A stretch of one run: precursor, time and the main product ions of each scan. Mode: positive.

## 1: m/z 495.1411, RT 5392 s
259.0653|100
439.2038|62
383.1412|45
327.0785|12
217.0182|3
104.9920|2

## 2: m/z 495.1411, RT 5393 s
259.0522|100
439.2403|82
477.4219|17
435.1508|14
476.5238|11
413.2509|6
383.1935|5
437.2696|4
436.2654|4
459.4987|3
478.4904|3
412.3813|2

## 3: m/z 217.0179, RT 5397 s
157.0391|100
173.0286|41
155.1015|33
199.0758|25
157.9368|11
175.9722|10
59.0506|7
181.0977|6
115.0734|5
110.9952|5
173.9841|5
199.9878|5
198.1551|4
193.9821|3

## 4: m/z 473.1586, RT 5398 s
417.2197|100
195.0364|66
237.0833|44
361.1571|31
104.9925|16
103.0749|7
116.9676|5
296.9428|5
195.1011|4
332.1805|3
325.1684|3
202.8031|3
153.0881|3
356.0221|3

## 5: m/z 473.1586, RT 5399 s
237.0242|100
417.2316|77
455.4021|29
413.2793|11
415.2210|10
195.0541|10
391.1331|8
454.4008|8
456.4460|6
414.2243|5
431.3702|4
385.3483|4
388.2417|4
412.5082|4

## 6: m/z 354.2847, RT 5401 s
102.9921|100
175.0149|43
337.2149|22
336.2453|17
294.1893|5
269.0497|3
308.2925|3
312.3026|2
319.3253|2

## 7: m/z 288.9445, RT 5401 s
104.9923|100
106.0863|39
172.9719|25
227.2010|24
174.9147|22
229.0338|4
116.9088|3
144.9412|3
228.2052|3
174.9474|2

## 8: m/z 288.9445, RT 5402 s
106.0455|100
105.0221|51
227.2766|41
271.1598|33
229.1757|26
270.3321|21
88.0901|20
231.0443|10
247.1719|10
107.0434|9
243.3050|7
206.9454|7
228.1685|7
272.2082|6

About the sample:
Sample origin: Homo sapiens
Mass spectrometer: LTQ Orbitrap Velos
Material: Calu-3 2B4 cells
Method: lipidomics, positive mode
Time: 12 hours
Treatment: MERS-CoV delta4b mutant infection
Title: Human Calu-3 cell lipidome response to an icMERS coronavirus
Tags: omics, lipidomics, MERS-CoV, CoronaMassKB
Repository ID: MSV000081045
